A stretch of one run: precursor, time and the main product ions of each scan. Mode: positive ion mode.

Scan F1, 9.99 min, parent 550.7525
111.106 (5), 111.144 (5), 141.161 (5), 149.090 (4), 149.165 (5), 151.146 (5), 163.110 (4), 163.138 (5), 176.224 (5), 180.136 (5), 223.115 (5), 245.277 (4), 256.320 (7), 264.324 (4), 267.321 (5), 295.370 (5), 324.395 (7), 478.126 (4), 489.503 (5), 489.560 (5), 492.662 (7), 493.661 (6), 493.780 (4), 494.660 (5), 495.682 (6), 507.713 (8), 510.676 (10), 511.676 (4), 532.659 (6), 535.701 (4), 536.718 (4), 539.462 (5), 548.224 (6), 548.319 (4), 548.693 (5), 550.752 (100)

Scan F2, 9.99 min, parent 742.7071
105.098 (4), 118.109 (6), 150.097 (4), 164.045 (13), 184.113 (21), 205.133 (10), 206.147 (4), 207.172 (5), 235.222 (4), 249.205 (4), 251.148 (100), 251.198 (4), 252.151 (19), 269.163 (97), 270.168 (7), 271.169 (6), 303.215 (4), 305.278 (4), 308.219 (28), 309.216 (5), 311.188 (5), 364.310 (6), 381.311 (9), 382.322 (6), 421.388 (4), 493.470 (4), 601.579 (4), 601.653 (6), 603.665 (10), 604.670 (4), 605.685 (11), 666.685 (4), 667.670 (5), 738.955 (4), 739.677 (4), 740.939 (7)

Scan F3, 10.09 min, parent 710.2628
120.968 (11), 128.075 (9), 164.004 (10), 184.071 (36), 186.082 (13), 220.144 (12), 249.140 (12), 286.313 (10), 295.115 (10), 350.873 (9), 400.332 (10), 403.205 (9), 420.237 (10), 437.288 (9), 455.497 (10), 473.384 (10), 475.296 (14), 482.524 (12), 483.542 (11), 495.573 (10), 496.542 (16), 510.272 (11), 550.424 (10), 571.471 (11), 590.515 (9), 595.409 (10), 667.235 (100), 668.248 (30), 669.236 (70), 670.237 (16), 670.274 (11), 670.456 (10), 685.229 (9), 707.536 (12), 708.650 (24), 710.272 (11)

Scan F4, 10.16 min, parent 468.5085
104.972 (11), 109.116 (7), 123.120 (7), 135.083 (6), 138.903 (6), 142.119 (6), 150.127 (5), 163.151 (10), 180.069 (5), 190.115 (6), 205.195 (6), 207.056 (7), 226.253 (16), 240.265 (12), 243.283 (5), 244.260 (15), 254.283 (14), 255.281 (6), 256.298 (7), 258.279 (5), 259.279 (5), 269.310 (9), 272.301 (6), 282.318 (7), 286.307 (6), 287.170 (6), 319.991 (5), 324.353 (7), 380.433 (6), 383.358 (6), 432.457 (5), 449.386 (5), 450.504 (12), 466.417 (6), 466.528 (43), 468.511 (100)

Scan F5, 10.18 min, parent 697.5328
63.925 (13), 71.980 (17), 76.872 (13), 96.876 (12), 119.085 (100), 125.129 (15), 129.057 (16), 130.060 (12), 133.062 (13), 156.184 (17), 163.103 (12), 175.095 (13), 184.070 (13), 203.075 (12), 215.105 (11), 225.078 (12), 264.270 (28), 282.280 (14), 307.111 (28), 311.112 (15), 325.127 (13), 409.409 (15), 413.397 (15), 421.336 (11), 454.501 (15), 482.521 (19), 512.584 (12), 538.637 (12), 550.568 (12), 594.494 (14), 597.484 (13), 630.604 (14), 632.630 (20), 635.614 (13), 695.452 (15), 695.639 (13)

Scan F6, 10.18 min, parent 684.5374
117.072 (13), 119.082 (10), 133.085 (9), 137.057 (11), 150.825 (12), 166.077 (10), 179.069 (9), 179.180 (15), 183.213 (11), 207.067 (17), 209.084 (10), 225.075 (100), 226.078 (25), 233.184 (11), 239.095 (9), 243.088 (16), 256.124 (9), 261.185 (11), 273.187 (11), 286.307 (14), 303.266 (11), 313.268 (10), 323.208 (11), 349.295 (11), 362.843 (9), 369.346 (10), 396.426 (24), 397.420 (16), 418.741 (11), 441.408 (12), 458.399 (10), 482.516 (15), 489.550 (10), 510.543 (11), 559.325 (10), 616.562 (14)

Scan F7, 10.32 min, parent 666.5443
64.935 (4), 113.134 (4), 121.062 (10), 174.124 (7), 175.122 (7), 177.125 (5), 184.989 (5), 204.136 (43), 205.138 (10), 205.167 (5), 212.245 (4), 248.124 (10), 248.166 (6), 250.135 (7), 264.264 (9), 265.281 (5), 276.121 (100), 276.167 (4), 277.121 (21), 281.265 (5), 283.305 (4), 294.129 (26), 295.132 (10), 367.243 (4), 453.368 (4), 482.458 (5), 482.523 (6), 495.260 (5), 510.557 (9), 529.411 (4), 551.513 (5), 558.377 (4), 629.364 (6), 663.468 (11), 663.619 (4), 664.467 (5)

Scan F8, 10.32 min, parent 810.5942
115.075 (7), 132.069 (7), 135.057 (6), 146.981 (13), 150.069 (8), 166.093 (7), 166.110 (7), 169.198 (9), 173.146 (8), 181.047 (12), 182.049 (6), 184.071 (100), 185.073 (11), 186.070 (15), 199.056 (23), 200.058 (8), 208.001 (8), 258.276 (8), 313.186 (8), 321.123 (7), 377.276 (7), 400.341 (6), 423.365 (6), 482.522 (9), 518.504 (8), 522.564 (15), 523.567 (6), 538.583 (11), 539.590 (9), 544.417 (8), 602.541 (7), 725.567 (7), 751.527 (9), 753.503 (12), 808.580 (12), 810.591 (17)

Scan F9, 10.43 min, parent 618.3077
104.104 (13), 109.064 (15), 118.061 (13), 124.087 (28), 127.145 (16), 166.094 (11), 170.120 (12), 188.074 (14), 208.153 (14), 241.282 (14), 256.260 (22), 262.249 (15), 264.264 (20), 282.270 (14), 283.175 (11), 295.086 (11), 304.301 (13), 315.054 (17), 333.068 (44), 334.068 (15), 335.063 (49), 335.814 (15), 336.759 (11), 434.307 (13), 438.516 (11), 494.563 (12), 518.924 (14), 521.220 (100), 522.092 (12), 522.226 (51), 523.219 (72), 524.235 (17), 535.425 (12), 579.290 (19), 616.425 (11), 616.555 (12)

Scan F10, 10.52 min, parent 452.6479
98.125 (92), 125.114 (67), 127.146 (79), 137.168 (76), 147.158 (74), 172.167 (100), 179.195 (83), 201.160 (83), 215.871 (68), 221.966 (76), 294.292 (73), 364.324 (76), 398.277 (68), 402.346 (67), 409.303 (80), 420.716 (74), 433.829 (92), 436.691 (74), 450.511 (85), 450.536 (94), 450.741 (65)

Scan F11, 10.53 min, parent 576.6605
92.010 (11), 123.153 (8), 151.189 (8), 165.206 (12), 174.132 (9), 184.122 (8), 197.134 (10), 209.199 (9), 212.258 (10), 235.278 (12), 267.337 (8), 291.274 (9), 291.315 (9), 371.700 (15), 457.417 (11), 463.432 (20), 489.534 (8), 500.388 (8), 515.510 (8), 520.723 (16), 521.526 (11), 521.737 (10), 529.529 (10), 529.621 (11), 534.684 (10), 538.750 (9), 568.140 (10), 573.559 (12), 573.723 (19), 573.760 (10), 574.560 (9), 574.735 (12), 576.660 (100)

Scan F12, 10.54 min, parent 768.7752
115.927 (7), 165.058 (9), 195.058 (10), 203.237 (8), 246.226 (7), 265.145 (7), 267.165 (8), 279.170 (7), 280.201 (7), 285.176 (13), 307.168 (13), 325.184 (13), 330.373 (16), 335.240 (11), 339.240 (8), 341.258 (11), 341.401 (28), 342.405 (12), 363.248 (11), 381.262 (13), 382.267 (7), 390.955 (7), 391.323 (9), 424.390 (22), 425.476 (7), 437.342 (10), 438.348 (7), 482.462 (7), 554.562 (9), 610.632 (7), 625.698 (9), 626.703 (11), 627.716 (100), 628.717 (48), 629.716 (21), 766.790 (7)

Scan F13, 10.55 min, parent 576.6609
111.149 (7), 121.130 (7), 135.120 (5), 139.152 (7), 165.145 (5), 180.152 (6), 184.125 (5), 221.108 (5), 223.194 (7), 237.280 (7), 258.201 (7), 285.303 (6), 305.255 (8), 305.289 (5), 347.429 (5), 387.327 (5), 402.817 (5), 447.513 (5), 463.437 (9), 464.436 (6), 484.519 (6), 492.695 (5), 520.722 (14), 544.507 (6), 560.625 (5), 573.689 (8), 573.960 (6), 574.611 (5), 574.667 (6), 574.724 (8), 575.079 (7), 576.660 (100)

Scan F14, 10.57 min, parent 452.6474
95.118 (100), 140.118 (59), 163.193 (68), 169.203 (85), 218.193 (93), 219.947 (66), 222.247 (66), 247.303 (58), 257.259 (77), 273.338 (75), 328.138 (62), 386.146 (77), 394.453 (77), 410.868 (80), 423.517 (75), 424.434 (92), 425.291 (85), 436.665 (56), 437.480 (76), 437.659 (58), 450.533 (76)

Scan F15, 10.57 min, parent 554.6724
95.117 (28), 121.139 (41), 124.154 (36), 127.148 (31), 135.155 (27), 137.178 (29), 155.197 (31), 156.903 (34), 207.887 (25), 212.992 (27), 232.205 (26), 272.340 (34), 303.308 (29), 343.357 (25), 357.435 (27), 365.451 (28), 464.650 (70), 466.671 (30), 481.416 (30), 492.680 (69), 493.700 (67), 506.619 (30), 509.439 (30), 510.716 (50), 516.656 (28), 533.698 (34), 534.711 (28), 536.658 (26), 539.677 (29), 551.787 (100), 552.763 (57)

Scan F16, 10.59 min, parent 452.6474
79.888 (82), 97.125 (64), 109.135 (44), 111.144 (67), 147.158 (47), 151.196 (51), 156.120 (46), 169.149 (49), 187.107 (100), 195.229 (43), 273.068 (52), 293.261 (41), 298.054 (75), 322.904 (47), 367.380 (48), 409.362 (69), 410.420 (45), 434.756 (47), 450.330 (52), 450.794 (40)

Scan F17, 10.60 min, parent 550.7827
110.132 (14), 145.141 (13), 163.104 (8), 203.099 (14), 255.237 (12), 305.243 (10), 323.238 (14), 325.331 (10), 389.481 (10), 480.574 (9), 480.656 (9), 482.672 (9), 492.689 (38), 493.702 (14), 493.737 (14), 496.693 (9), 502.608 (10), 505.576 (13), 507.549 (10), 508.665 (12), 508.773 (10), 510.741 (17), 534.659 (12), 535.690 (13), 547.663 (11), 548.732 (11), 548.803 (15), 550.784 (100)

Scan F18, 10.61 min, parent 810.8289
147.180 (6), 166.109 (7), 175.185 (5), 184.009 (6), 184.125 (100), 185.128 (12), 186.135 (7), 186.197 (8), 216.130 (6), 226.078 (5), 264.312 (6), 271.166 (7), 293.156 (6), 311.166 (10), 334.234 (5), 339.191 (7), 353.254 (14), 379.239 (5), 379.307 (7), 480.473 (6), 509.684 (9), 517.541 (6), 524.535 (6), 554.572 (5), 619.538 (5), 624.760 (5), 625.688 (13), 650.822 (5), 711.823 (5), 711.837 (7), 730.762 (6), 751.735 (15), 751.883 (7), 808.814 (6), 809.082 (7), 810.831 (17)

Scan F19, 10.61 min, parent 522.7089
121.136 (4), 133.029 (5), 151.186 (5), 163.193 (4), 193.209 (4), 225.286 (4), 249.087 (4), 254.177 (4), 268.178 (4), 300.371 (5), 350.208 (5), 396.705 (4), 405.465 (4), 424.826 (4), 440.277 (4), 460.401 (5), 461.280 (4), 479.665 (5), 482.660 (4), 503.548 (4), 507.701 (4), 520.727 (23), 522.709 (100)

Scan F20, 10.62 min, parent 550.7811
95.112 (7), 110.138 (8), 121.138 (8), 133.144 (7), 163.872 (7), 185.178 (7), 197.239 (8), 255.269 (8), 293.353 (9), 305.236 (8), 306.219 (9), 340.349 (7), 375.241 (7), 420.485 (9), 464.728 (8), 465.673 (9), 482.675 (11), 492.693 (9), 493.689 (16), 493.891 (9), 506.711 (14), 510.702 (14), 532.693 (7), 534.714 (7), 547.826 (7), 548.017 (9), 548.738 (14), 550.782 (100)

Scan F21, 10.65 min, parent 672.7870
117.117 (13), 123.109 (12), 153.139 (11), 156.173 (14), 167.151 (11), 167.211 (9), 169.087 (10), 170.170 (13), 176.105 (12), 179.157 (9), 208.179 (11), 215.187 (11), 223.113 (12), 241.129 (37), 251.228 (13), 262.278 (10), 264.326 (14), 279.297 (11), 297.201 (10), 304.334 (12), 307.377 (10), 315.223 (11), 374.459 (12), 395.486 (11), 422.435 (13), 483.549 (9), 494.684 (11), 508.693 (11), 544.524 (14), 568.431 (14), 614.504 (9), 626.703 (10), 657.888 (10), 669.872 (11), 670.732 (23), 672.788 (100)

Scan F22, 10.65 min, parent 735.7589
114.988 (7), 124.114 (7), 182.171 (9), 184.116 (100), 185.116 (9), 186.124 (6), 191.160 (7), 238.195 (6), 291.308 (7), 293.284 (6), 307.307 (8), 318.263 (6), 351.330 (6), 391.355 (14), 399.298 (7), 409.369 (10), 410.806 (6), 417.311 (6), 462.449 (7), 465.489 (6), 482.756 (9), 483.661 (7), 500.440 (7), 508.700 (6), 510.681 (7), 512.831 (7), 521.518 (23), 521.625 (8), 522.524 (9), 523.561 (8), 538.732 (6), 622.698 (7), 624.637 (7), 651.697 (7), 732.993 (7), 734.005 (10)

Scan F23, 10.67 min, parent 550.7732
105.104 (5), 124.122 (4), 126.170 (4), 152.064 (4), 177.211 (4), 217.980 (5), 233.793 (4), 254.268 (4), 295.333 (4), 300.363 (4), 371.400 (5), 417.747 (5), 446.772 (4), 448.500 (4), 457.105 (5), 481.419 (4), 492.682 (13), 493.689 (5), 494.691 (5), 504.659 (4), 505.575 (4), 506.718 (5), 507.727 (4), 510.695 (8), 511.698 (5), 520.713 (7), 529.691 (4), 532.689 (5), 547.421 (5), 548.722 (5), 548.755 (5), 550.773 (100)

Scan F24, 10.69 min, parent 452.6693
111.131 (3), 137.173 (1), 155.187 (1), 165.168 (1), 190.828 (1), 191.243 (1), 203.208 (1), 222.225 (1), 223.962 (2), 235.241 (1), 255.883 (1), 263.285 (1), 299.822 (1), 342.424 (1), 345.857 (2), 347.394 (1), 373.064 (2), 409.980 (1), 414.418 (1), 450.659 (2), 452.670 (100)

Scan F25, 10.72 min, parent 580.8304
109.111 (26), 123.127 (43), 123.158 (32), 127.151 (27), 128.152 (32), 294.344 (49), 302.276 (27), 309.358 (38), 351.371 (31), 482.700 (32), 492.710 (100), 510.731 (67), 520.758 (54), 521.750 (33), 522.751 (33), 524.831 (27), 547.340 (27), 578.670 (34), 578.716 (30), 578.765 (31), 578.803 (51), 578.850 (37), 580.837 (36)

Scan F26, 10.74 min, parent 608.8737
121.146 (14), 149.091 (26), 161.186 (11), 221.158 (24), 239.175 (41), 243.761 (11), 267.087 (20), 270.062 (11), 281.145 (16), 285.106 (40), 286.099 (19), 299.162 (12), 300.157 (13), 345.092 (22), 355.191 (100), 355.233 (12), 356.188 (32), 357.186 (33), 359.157 (11), 375.200 (11), 399.456 (12), 415.184 (18), 419.142 (14), 421.129 (12), 465.963 (11), 492.709 (20), 492.739 (21), 520.755 (26), 590.824 (17), 594.745 (13), 605.777 (19), 606.760 (21), 606.889 (23), 608.874 (19)

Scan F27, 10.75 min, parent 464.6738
124.128 (11), 135.169 (10), 149.184 (12), 150.189 (11), 162.096 (13), 165.181 (12), 193.178 (10), 195.164 (8), 207.196 (11), 238.291 (8), 253.260 (11), 333.322 (10), 362.232 (8), 366.878 (8), 371.385 (10), 423.412 (11), 426.474 (10), 430.313 (9), 439.143 (13), 450.664 (9), 460.558 (10), 461.664 (13), 462.657 (15), 464.675 (100)

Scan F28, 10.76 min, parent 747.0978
96.952 (9), 123.131 (9), 123.153 (9), 125.109 (9), 168.123 (9), 184.134 (60), 184.953 (10), 240.176 (8), 249.258 (11), 299.809 (8), 321.348 (9), 324.316 (9), 351.330 (8), 419.152 (8), 438.652 (40), 442.398 (10), 452.664 (8), 494.763 (9), 508.858 (15), 509.756 (16), 510.730 (14), 544.715 (9), 546.652 (10), 563.670 (11), 602.718 (9), 603.747 (30), 604.738 (12), 605.758 (48), 606.756 (14), 606.909 (13), 630.781 (9), 742.852 (9), 743.887 (11), 744.791 (9), 745.071 (22), 747.093 (100)

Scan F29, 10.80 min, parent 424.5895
111.153 (80), 119.946 (73), 128.144 (63), 131.166 (82), 145.150 (79), 163.122 (65), 176.971 (61), 200.031 (70), 205.107 (60), 209.093 (60), 237.229 (52), 258.250 (64), 259.107 (54), 259.244 (76), 293.302 (55), 305.278 (63), 314.024 (56), 316.060 (55), 350.277 (53), 365.330 (55), 375.420 (49), 379.201 (60), 382.277 (52), 419.348 (60), 421.374 (49), 421.766 (48), 422.309 (100), 423.077 (54)

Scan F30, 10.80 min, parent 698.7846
133.107 (3), 153.103 (3), 157.883 (3), 163.127 (8), 178.094 (3), 179.170 (3), 181.108 (26), 182.107 (5), 182.131 (3), 191.130 (4), 203.213 (4), 207.133 (8), 209.147 (32), 218.176 (3), 234.295 (3), 235.136 (8), 236.143 (3), 253.153 (100), 254.107 (3), 254.157 (17), 255.161 (8), 271.172 (8), 273.958 (3), 276.789 (3), 289.274 (3), 302.249 (3), 304.982 (3), 309.233 (25), 310.241 (5), 327.248 (15), 333.359 (3), 384.340 (3), 439.681 (3), 446.439 (3), 482.703 (4), 696.882 (4)

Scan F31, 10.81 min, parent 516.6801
117.089 (9), 118.126 (12), 133.127 (14), 150.187 (7), 166.152 (7), 171.205 (8), 191.162 (7), 203.201 (7), 232.176 (8), 232.849 (9), 260.218 (8), 275.253 (9), 306.383 (6), 321.352 (8), 333.308 (8), 382.440 (10), 399.171 (13), 437.349 (6), 469.550 (6), 473.560 (6), 487.998 (7), 488.877 (6), 498.661 (6), 513.673 (7), 513.742 (24), 514.561 (8), 514.702 (100), 516.685 (18)

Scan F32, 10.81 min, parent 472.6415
107.085 (49), 118.126 (37), 119.011 (52), 120.120 (60), 125.137 (75), 149.035 (61), 163.056 (57), 165.149 (42), 175.203 (66), 185.195 (60), 196.200 (49), 216.257 (56), 235.856 (43), 245.235 (53), 247.313 (37), 270.998 (48), 273.225 (39), 289.230 (52), 357.349 (43), 358.353 (56), 402.195 (61), 403.440 (41), 429.466 (74), 430.144 (86), 451.667 (49), 452.483 (37), 469.670 (43), 470.536 (46), 470.673 (100)

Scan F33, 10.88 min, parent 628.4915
49.054 (10), 95.089 (8), 115.089 (8), 118.088 (9), 133.086 (10), 137.118 (9), 140.149 (8), 166.095 (9), 187.096 (8), 190.170 (10), 204.117 (9), 256.257 (9), 262.258 (12), 264.275 (19), 279.059 (9), 282.149 (10), 297.282 (9), 313.275 (15), 341.312 (8), 350.246 (8), 351.308 (9), 359.039 (9), 369.320 (8), 382.445 (9), 451.357 (8), 458.386 (9), 492.559 (8), 510.559 (14), 510.602 (9), 560.503 (100), 561.507 (72), 562.510 (29), 563.507 (10), 581.155 (9), 607.633 (9), 625.693 (10)

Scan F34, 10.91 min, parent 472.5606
123.094 (5), 124.104 (5), 139.094 (7), 163.180 (6), 192.177 (6), 199.126 (8), 200.221 (7), 239.262 (7), 244.306 (5), 259.314 (7), 267.308 (5), 274.292 (6), 302.297 (5), 331.995 (5), 352.314 (6), 353.748 (5), 362.264 (6), 389.407 (4), 400.461 (6), 405.317 (6), 424.506 (9), 425.521 (11), 427.279 (7), 456.513 (5), 470.448 (52), 472.559 (100)

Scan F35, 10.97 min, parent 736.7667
127.124 (9), 139.155 (12), 164.059 (33), 175.213 (10), 184.129 (100), 185.134 (18), 221.201 (10), 239.304 (9), 255.304 (13), 295.263 (10), 336.411 (14), 396.371 (12), 403.471 (12), 434.384 (9), 483.684 (11), 495.411 (10), 551.492 (18), 552.496 (24), 552.583 (16), 553.621 (9), 561.682 (9), 572.652 (12), 597.640 (10), 599.692 (11), 607.572 (34), 608.573 (11), 608.637 (12), 663.654 (38), 664.672 (27), 664.834 (16), 685.326 (9), 695.308 (14), 695.678 (10), 733.768 (11), 733.899 (13), 734.966 (12)

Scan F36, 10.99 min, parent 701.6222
104.144 (17), 124.122 (10), 163.039 (13), 164.163 (13), 166.151 (14), 179.118 (12), 179.147 (11), 184.128 (100), 209.148 (11), 235.136 (10), 236.133 (13), 253.142 (27), 254.145 (28), 255.160 (12), 272.168 (11), 289.331 (9), 309.228 (13), 322.271 (10), 341.421 (13), 350.263 (13), 359.135 (11), 364.365 (9), 373.391 (12), 391.296 (10), 462.440 (18), 551.554 (10), 562.668 (11), 563.686 (9), 608.580 (9), 636.782 (12), 663.772 (13), 685.641 (26), 685.715 (10), 686.640 (35), 699.864 (13), 701.626 (63)

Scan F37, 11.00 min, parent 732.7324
74.074 (12), 177.160 (9), 184.127 (84), 185.132 (14), 186.144 (10), 193.067 (11), 271.332 (16), 301.168 (15), 307.355 (13), 343.411 (9), 495.415 (10), 550.868 (13), 552.497 (10), 561.688 (13), 604.804 (14), 607.569 (44), 608.584 (15), 661.781 (10), 662.733 (11), 663.644 (26), 663.780 (9), 664.658 (10), 671.338 (10), 672.926 (20), 682.044 (13), 684.315 (12), 686.694 (13), 687.648 (75), 687.934 (9), 688.648 (100), 688.756 (12), 689.656 (14), 706.671 (15), 729.794 (9), 730.767 (11), 730.804 (9)

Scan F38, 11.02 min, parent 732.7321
107.056 (13), 110.107 (6), 184.129 (100), 185.133 (7), 193.067 (7), 353.371 (8), 482.778 (9), 495.401 (7), 496.531 (10), 551.499 (13), 551.685 (9), 560.659 (11), 560.706 (8), 581.467 (13), 588.748 (7), 591.724 (16), 601.548 (7), 607.579 (22), 609.591 (8), 650.537 (10), 653.567 (13), 663.659 (13), 664.665 (7), 667.003 (6), 681.795 (10), 686.641 (17), 687.647 (91), 688.651 (47), 688.748 (8), 688.800 (13), 689.671 (30), 691.673 (7), 729.767 (8), 729.886 (7), 730.670 (12), 730.901 (9)

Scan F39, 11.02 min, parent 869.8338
61.069 (2), 114.876 (3), 124.124 (2), 140.915 (3), 147.134 (2), 148.129 (4), 149.114 (2), 150.111 (9), 151.116 (2), 164.059 (2), 165.161 (11), 166.163 (6), 175.165 (3), 186.206 (3), 202.161 (3), 203.154 (2), 203.186 (2), 203.223 (2), 204.184 (7), 205.169 (4), 205.190 (4), 206.189 (7), 206.247 (2), 207.100 (3), 207.187 (100), 207.228 (3), 208.171 (37), 208.962 (2), 209.168 (34), 210.172 (3), 211.151 (3), 352.367 (2), 383.252 (2), 575.805 (3), 685.640 (4), 867.908 (4)

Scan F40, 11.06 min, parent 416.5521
111.080 (84), 111.117 (100), 124.134 (83), 137.094 (98), 148.128 (88), 157.041 (81), 165.995 (69), 203.013 (88), 225.748 (59), 229.950 (76), 274.344 (98), 296.324 (98), 305.365 (95), 307.282 (100), 324.228 (86), 324.364 (59), 334.351 (60), 348.204 (76), 355.300 (60), 369.335 (76), 371.309 (60), 371.354 (98), 414.844 (83)

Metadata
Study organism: Pseudomonas aeruginosa group
Acquired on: maXis
Run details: material: sputum culture in artificial CF medium; setting: pH 7.5
Study: WinCF pH Experiments
